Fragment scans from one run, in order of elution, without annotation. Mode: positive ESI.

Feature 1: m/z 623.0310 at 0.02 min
STRONG [50-100%]: [623.032	540.005]
MEDIUM [10-50%]: [477.990	558.017	393.968	455.988	475.992	331.953	415.970	413.977	541.010]
WEAK [0-10%]: [351.956	457.986	291.939	269.933	289.945	373.964	478.986	287.946	559.016	290.922	329.957	353.951	352.944]

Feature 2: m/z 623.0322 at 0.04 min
STRONG [50-100%]: [540.006	623.032]
MEDIUM [10-50%]: [477.988	558.018	393.970	475.994	455.988	413.971	541.010	415.971	331.955]
WEAK [0-10%]: [351.958	289.941	457.980	478.984	291.936	292.921	290.924	329.956	269.938	353.953	373.964	395.970	333.951	559.018	245.936	287.942]

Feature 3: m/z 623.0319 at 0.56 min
STRONG [50-100%]: [540.008	623.033]
MEDIUM [10-50%]: [558.014	477.986	475.992	455.989	393.970	413.973	331.949	415.971	541.007]
WEAK [0-10%]: [289.937	457.982	351.962	329.958	353.956	478.985	291.936	309.951	290.925	559.016	125.991	204.972	395.966	269.929	349.967	333.947	354.945]

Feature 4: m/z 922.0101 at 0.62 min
STRONG [50-100%]: [922.018]
MEDIUM [10-50%]: [280.085]
WEAK [0-10%]: [205.049	790.019	387.059	296.041	221.029	603.956	473.077	301.152	298.203]

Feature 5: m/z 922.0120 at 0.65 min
STRONG [50-100%]: [922.006]
WEAK [0-10%]: [789.991	599.024	221.017	280.094	458.952	507.953]

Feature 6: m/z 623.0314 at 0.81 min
STRONG [50-100%]: [623.033	540.005]
MEDIUM [10-50%]: [477.987	558.013	393.971	475.988	455.987	415.974	413.973	331.947	541.010]
WEAK [0-10%]: [351.957	289.942	333.952	559.014	478.981	353.952	457.986	269.941	248.984	291.941	274.932	395.969	311.950	290.924	391.975	557.938	247.938]

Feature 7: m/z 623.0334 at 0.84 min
STRONG [50-100%]: [540.003	623.031]
MEDIUM [10-50%]: [477.987	558.017	475.992	455.986	393.969	413.977	541.007	415.969	331.951]
WEAK [0-10%]: [351.955	539.906	287.952	289.942	457.982	478.980	559.028	329.959	353.955	395.966	274.931	373.963	333.948	309.946	292.928	477.000]

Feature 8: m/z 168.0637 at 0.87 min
STRONG [50-100%]: [120.078	103.052]
MEDIUM [10-50%]: [121.079	104.056	119.063]
WEAK [0-10%]: [124.072	120.158	103.008]

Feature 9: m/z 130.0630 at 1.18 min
STRONG [50-100%]: [130.063]
MEDIUM [10-50%]: [103.049]
WEAK [0-10%]: [96.863]

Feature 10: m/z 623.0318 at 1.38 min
STRONG [50-100%]: [540.006	623.032]
MEDIUM [10-50%]: [477.990	558.020	393.971	455.987	475.992	415.971	413.975	541.006	331.953	351.956]
WEAK [0-10%]: [289.943	290.927	457.987	559.018	333.948	478.992	353.955	373.962	416.963	395.965	269.933	329.960	311.951	274.934]

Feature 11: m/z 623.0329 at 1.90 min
STRONG [50-100%]: [540.005	623.032]
MEDIUM [10-50%]: [477.989	558.018	393.972	475.994	455.986	413.979	415.971	541.006	331.953]
WEAK [0-10%]: [351.959	289.941	457.984	395.969	353.956	291.937	290.928	311.947	559.023	269.937	373.964	478.988	125.990	333.949	204.971	287.949	329.961]

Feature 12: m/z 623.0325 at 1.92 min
STRONG [50-100%]: [623.032	540.006]
MEDIUM [10-50%]: [477.990	558.017	393.969	475.994	455.987	413.977	415.970	541.008	331.954]
WEAK [0-10%]: [351.959	457.983	289.942	478.987	269.935	353.952	395.966	290.928	352.941	559.013	291.939	333.945	373.960	416.961	125.988	274.928]

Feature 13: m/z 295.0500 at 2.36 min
STRONG [50-100%]: [238.029]
MEDIUM [10-50%]: [109.038	275.138	249.040	229.121	239.030	240.032]
WEAK [0-10%]: [293.136	276.114	295.046	216.116	220.015	276.142	174.990	136.056	151.976	208.095	175.081	247.148	165.134	187.019	138.055	216.096	176.073	219.981	95.088	189.105	140.991]

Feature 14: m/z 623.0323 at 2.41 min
STRONG [50-100%]: [540.005	623.032]
MEDIUM [10-50%]: [477.989	558.018	475.994	393.970	455.986	413.974	415.973	331.952	541.007]
WEAK [0-10%]: [289.942	351.960	457.983	395.966	353.951	311.944	290.922	287.947	329.962	478.985	291.938	125.991	559.024	373.965	245.938	269.938	292.926]

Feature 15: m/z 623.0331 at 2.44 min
STRONG [50-100%]: [540.005	623.030]
MEDIUM [10-50%]: [477.989	558.019	475.994	393.970	455.984	331.954	413.975	415.970	541.008	351.959]
WEAK [0-10%]: [289.942	457.977	353.957	329.956	373.964	269.934	311.949	478.989	559.025	395.966	291.942	287.945	352.947	494.000	204.977	602.029]

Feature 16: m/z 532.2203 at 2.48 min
STRONG [50-100%]: [338.173	532.219	356.188]
MEDIUM [10-50%]: [514.204	339.177	266.114	302.137	284.123	357.175	478.168	356.141	515.218	199.070]
WEAK [0-10%]: [339.139	285.138	225.087	356.105	144.081	267.093	296.138	327.082	267.128	421.231	239.106	251.105	134.091	213.096	478.115]

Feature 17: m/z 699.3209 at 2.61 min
STRONG [50-100%]: [421.229]
MEDIUM [10-50%]: [422.235	321.144	146.979]
WEAK [0-10%]: [221.053	422.200	421.157	423.226	141.093	203.023	301.074	321.056	304.159	421.110	233.078	322.148	204.049	277.084	323.148	321.090	308.188	189.138	284.859	335.090	216.055	395.098	399.201	188.010]

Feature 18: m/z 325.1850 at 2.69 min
STRONG [50-100%]: [194.115	182.090]
MEDIUM [10-50%]: [132.073	191.078	153.069	166.122	233.034	138.126	251.046	195.120	152.063]
WEAK [0-10%]: [124.106	181.092	192.103	215.027	136.085	167.124	164.106	173.071	98.059	163.082	152.107	164.087	264.125	109.075	169.057	121.078	229.107]

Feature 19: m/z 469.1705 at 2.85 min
STRONG [50-100%]: [169.060	123.053]
MEDIUM [10-50%]: [255.110	283.106]
WEAK [0-10%]: [170.061	241.094	124.056	242.103	225.078	284.115	301.122	407.170	226.075	125.068	229.092	302.108	362.152	283.064	107.061	285.094	136.057	303.100	227.091	256.105	363.141	244.109	408.191	240.088]

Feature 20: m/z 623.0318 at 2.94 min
STRONG [50-100%]: [623.032	540.006]
MEDIUM [10-50%]: [477.988	558.017	475.994	393.971	455.991	415.970	413.977	541.011	331.952]
WEAK [0-10%]: [351.961	457.981	395.968	478.974	289.945	353.957	329.959	373.962	559.026	290.932	287.948	291.935	411.976	416.962	311.943	349.963	269.941]

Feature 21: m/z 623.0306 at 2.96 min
STRONG [50-100%]: [623.032	540.005]
MEDIUM [10-50%]: [477.988	558.018	475.992	393.968	455.988	413.974	541.007	415.974	331.953]
WEAK [0-10%]: [351.958	289.942	457.981	478.980	333.949	353.956	269.933	559.013	395.966	287.946	290.923	311.947	373.965]

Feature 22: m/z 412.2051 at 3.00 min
STRONG [50-100%]: [184.073]
MEDIUM [10-50%]: [104.103	124.997]
WEAK [0-10%]: [152.069	184.025	394.186	296.196	229.118	229.139	136.060	220.096	153.062	334.074	370.129	237.084	232.079	214.154	103.094	229.063	303.079	379.123	163.072	218.018	337.164	155.035	188.105	277.182	174.046]

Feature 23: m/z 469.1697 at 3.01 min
STRONG [50-100%]: [169.059	123.053]
MEDIUM [10-50%]: [255.114]
WEAK [0-10%]: [170.063	241.097	124.057	283.107	225.074	256.118	125.068	301.115	284.109	302.121	256.087	242.099	226.079	229.098	241.062	107.060	240.089	214.072	243.113	267.090	285.124	244.113	136.059	285.096	212.100]

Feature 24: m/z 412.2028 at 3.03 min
STRONG [50-100%]: [184.071]
MEDIUM [10-50%]: [104.103	229.141	114.064	209.129]
WEAK [0-10%]: [136.065	125.000	394.196	185.085	351.175	211.134	145.099	232.073	182.055	201.109	207.077	255.096	225.124	297.220	281.092	181.051	235.127	157.040	269.098	346.066	227.063	208.059	307.166]

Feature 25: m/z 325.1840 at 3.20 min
STRONG [50-100%]: [194.117	182.089]
MEDIUM [10-50%]: [132.075	136.074	164.069	166.120	195.121	152.066	233.036	126.090	153.068	124.109	138.127	251.039]
WEAK [0-10%]: [124.072	152.105	183.092	106.999	167.126	183.069	228.089	125.099	115.041	263.178	178.079	97.096	195.062	239.092]

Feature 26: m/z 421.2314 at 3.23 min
STRONG [50-100%]: [421.231	321.142	184.072	221.052	146.980]
MEDIUM [10-50%]: [104.106	203.039]
WEAK [0-10%]: [222.055	322.148	164.067	297.121	147.988	124.998	205.053	190.072	136.059	321.036	282.123	241.179	161.098	220.992	227.108	188.070	164.985	105.067	202.109	235.102	120.965]

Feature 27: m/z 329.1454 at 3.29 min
STRONG [50-100%]: [136.060	329.145	191.055	233.036	327.073]
MEDIUM [10-50%]: [153.064	251.045	152.063	228.094	253.090	168.057	204.053	164.072	137.063	229.102	252.051	215.025	234.043]
WEAK [0-10%]: [225.097	285.118	243.116	251.016	184.077	197.069	132.027	138.083	192.066	117.073]

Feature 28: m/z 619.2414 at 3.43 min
STRONG [50-100%]: [255.111	540.006	301.117]
MEDIUM [10-50%]: [477.988	558.016	393.970	475.991	455.988	256.114	257.126	413.978	302.116	283.108	331.951]
WEAK [0-10%]: [415.974	303.135	541.005	241.096	291.938	289.941	227.117	290.929	457.978	373.965	395.967	309.951	478.991	351.960]

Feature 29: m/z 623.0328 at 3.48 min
STRONG [50-100%]: [540.007	623.033]
MEDIUM [10-50%]: [477.987	558.018	475.994	393.967	455.985	413.976	541.002	415.973	331.954]
WEAK [0-10%]: [303.132	351.959	257.131	478.986	125.991	289.941	311.948	287.946	333.945	353.959	457.982	373.957	395.965	290.925	269.940	352.946	411.984]

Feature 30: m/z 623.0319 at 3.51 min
STRONG [50-100%]: [540.006	623.031]
MEDIUM [10-50%]: [477.990	558.017	475.993	393.968	455.986	541.006	415.973	413.976]
WEAK [0-10%]: [457.980	331.950	351.958	353.955	395.968	289.943	303.135	257.127	477.002	287.945	373.962	333.946	559.019	478.977	290.925	456.992	269.939	267.943]

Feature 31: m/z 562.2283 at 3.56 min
STRONG [50-100%]: [386.195	562.226]
MEDIUM [10-50%]: [368.186	387.203	296.129	314.138	332.147	344.147	369.190	297.131	508.178	328.159	315.145]
WEAK [0-10%]: [281.101	386.132	225.094	264.103	344.104	231.102	131.038	509.184	267.098	388.203	282.078	389.221	333.146	269.128	255.100]

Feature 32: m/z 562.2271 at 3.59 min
STRONG [50-100%]: [386.198	562.227]
MEDIUM [10-50%]: [314.142	368.179	296.127	560.268	332.149	387.201	524.240	297.130	344.147	369.182	508.160	506.235	255.205	229.080	242.008]
WEAK [0-10%]: [315.139	522.233	516.175	386.125	554.256	253.085	255.090	554.206	159.115	369.152	337.263]

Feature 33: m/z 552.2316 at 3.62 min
STRONG [50-100%]: [552.232]
WEAK [0-10%]: [534.211	536.240	255.209	355.100	516.203	535.233	385.153	147.119	391.161	383.083	404.164	337.116	403.120	550.222	190.954	373.098	459.205	136.046	207.036	442.191	337.070	328.099	173.128	283.102	331.060	375.098	133.101]

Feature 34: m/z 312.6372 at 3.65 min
STRONG [50-100%]: [255.211	208.995]
MEDIUM [10-50%]: [190.985	98.974	232.994	159.113	253.194	134.994	145.098	147.117	173.130	297.216	269.191	125.020	191.016	153.007	287.195	204.997	251.176	158.991	214.982	157.098	256.214	207.017	254.199	161.128	189.005	170.996]

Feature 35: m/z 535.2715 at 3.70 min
STRONG [50-100%]: [462.266]
MEDIUM [10-50%]: [500.214	518.224	337.251	463.269	501.215	319.240]
WEAK [0-10%]: [519.228	208.062	338.255	464.269	126.020	480.277	227.142	484.247	213.164	199.147	502.214	520.226	209.133	148.002	481.249	227.177	320.243	413.266	159.114	241.194	241.158]

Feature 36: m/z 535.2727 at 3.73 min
STRONG [50-100%]: [462.265]
MEDIUM [10-50%]: [500.215	337.250	518.224	463.269	501.215	319.240	519.225	338.254	464.263]
WEAK [0-10%]: [126.019	208.062	227.143	484.248	213.163	148.002	480.277	502.219	199.149	209.130	320.241	520.238	159.113	241.193	413.264	481.254	227.176	337.189]

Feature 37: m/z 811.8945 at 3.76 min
STRONG [50-100%]: [554.241	500.212]
MEDIUM [10-50%]: [462.261	572.252	555.249	536.225	518.232	501.213	480.270	301.196	331.221	502.213	748.847	295.209	739.881	313.217	568.222	536.267	573.273	319.236	537.240	552.235	556.237	463.280	319.167	767.369	758.364	498.193]

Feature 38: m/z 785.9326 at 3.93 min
STRONG [50-100%]: [462.265	538.279]
MEDIUM [10-50%]: [480.277	463.270	498.289	337.251	539.283	481.280	520.268	464.268]
WEAK [0-10%]: [499.292	516.299	502.258	540.288	521.272	413.263	338.253	484.253	319.238	482.270	517.297	227.143	126.019	465.272	396.262	395.256	208.060	500.294]

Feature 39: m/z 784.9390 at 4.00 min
STRONG [50-100%]: [538.279	462.266]
MEDIUM [10-50%]: [480.277	463.268	539.284	520.269	498.290	337.250	481.279	540.280]
WEAK [0-10%]: [413.264	502.259	464.271	516.299	395.254	499.289	338.258	521.272	484.248	337.211	482.280	319.239	148.004	500.277	522.268	541.288	227.145	414.273]

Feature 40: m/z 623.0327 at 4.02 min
STRONG [50-100%]: [540.006	623.032]
MEDIUM [10-50%]: [477.989	558.018	475.993	393.969	455.989	415.971	413.974	541.006	331.950]
WEAK [0-10%]: [351.961	457.982	289.941	478.988	269.934	559.022	395.961	287.945	373.965	333.948	329.956	290.926	352.943	204.972	353.957	125.990]

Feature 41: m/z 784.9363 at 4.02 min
STRONG [50-100%]: [462.267	538.280]
MEDIUM [10-50%]: [480.277	463.270	539.283	498.288	520.267	337.249	481.280]
WEAK [0-10%]: [540.283	502.255	464.270	499.292	521.276	516.298	413.260	338.257	395.256	484.240	482.282	148.003	503.261	319.243	500.289	517.292	465.261	522.275	352.155]

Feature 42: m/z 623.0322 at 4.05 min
STRONG [50-100%]: [540.006	623.032]
MEDIUM [10-50%]: [477.989	558.018	393.970	475.995	455.986	415.971	413.975	541.007	331.950]
WEAK [0-10%]: [351.960	289.943	353.960	269.936	457.983	559.021	478.982	287.948	333.947	290.931]

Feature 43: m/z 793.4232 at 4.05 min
STRONG [50-100%]: [462.265]
MEDIUM [10-50%]: [480.275	463.271	337.251	498.288	500.212]
WEAK [0-10%]: [481.275	464.255	538.277	554.249	338.255	516.287	319.239	518.222	482.279	499.291	555.247	501.211	465.279	536.246	227.140	462.133	539.293	500.151	502.226	278.147	517.300	520.239]

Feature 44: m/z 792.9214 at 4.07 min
STRONG [50-100%]: [462.266]
MEDIUM [10-50%]: [480.275	463.266	337.251	498.287	500.214	481.275]
WEAK [0-10%]: [464.270	338.251	518.224	516.298	554.251	538.278	499.289	319.241	463.201	482.270	126.021	501.221	555.255	352.155	465.268	520.246	227.136	539.275	517.283	500.292	480.174]

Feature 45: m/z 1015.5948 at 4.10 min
STRONG [50-100%]: [462.265	464.279	480.276]
MEDIUM [10-50%]: [463.269	498.286	465.284	481.278	337.251	516.297	482.287]
WEAK [0-10%]: [499.287	466.283	500.294	517.301	338.255	483.292	257.225	319.240	522.287	339.262	126.020	518.302	1015.601	208.062	467.288	484.288	501.293	523.292]

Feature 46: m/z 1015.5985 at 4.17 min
STRONG [50-100%]: [464.281	462.266]
MEDIUM [10-50%]: [480.276	465.286	463.269	482.290	500.303	498.286	337.251	481.281]
WEAK [0-10%]: [522.285	466.280	516.299	483.293	501.305	499.290	523.288	339.264	504.271	338.250	1015.586	517.301	965.521	467.286	502.303	524.291	319.244	966.518]

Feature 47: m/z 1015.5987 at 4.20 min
STRONG [50-100%]: [464.280	462.266]
MEDIUM [10-50%]: [465.285	480.277	482.290	463.268	500.303	498.286	522.285	337.252]
WEAK [0-10%]: [466.285	481.280	483.292	523.291	501.303	516.298	339.265	499.285	504.274	338.251	463.197	517.303	126.021	524.289	502.302	319.242	965.508	467.286]

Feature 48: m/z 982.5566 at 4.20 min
STRONG [50-100%]: [464.281]
MEDIUM [10-50%]: [465.284	482.292]
WEAK [0-10%]: [500.305	466.284	339.268	483.295	501.304	340.269	126.021	328.152	502.309	321.253	215.179	467.292	354.171	208.063	467.264]

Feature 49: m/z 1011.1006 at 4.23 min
STRONG [50-100%]: [464.283	500.304	522.286]
MEDIUM [10-50%]: [482.294	465.288	501.307	462.266	480.278	498.288	523.287	483.296	516.299	999.609]
WEAK [0-10%]: [1000.611	466.284	502.303	524.286	463.274	504.279	484.290	499.292	1001.607	481.282	517.302	337.258	465.188	525.286	485.290]

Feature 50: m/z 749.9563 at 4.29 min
STRONG [50-100%]: [464.281]
MEDIUM [10-50%]: [465.285	482.291	500.301]
WEAK [0-10%]: [466.283	483.293	501.306	339.265	467.285	502.308	484.291	340.276	354.173]

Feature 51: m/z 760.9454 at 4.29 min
STRONG [50-100%]: [464.280	522.287]
MEDIUM [10-50%]: [465.281	504.275	482.293	523.287	500.300]
WEAK [0-10%]: [466.282	486.264	397.267	524.292	505.277	462.260	501.305	483.294	339.266	506.274	467.291	502.311	525.286	148.002	321.258	480.282	484.294	487.267	328.157	463.274	481.294]

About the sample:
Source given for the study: animalia
Instrument: maXis
Preparation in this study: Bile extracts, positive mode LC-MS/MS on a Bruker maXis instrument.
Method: positive mode LC-MS/MS, maXis
Material: bile
Study: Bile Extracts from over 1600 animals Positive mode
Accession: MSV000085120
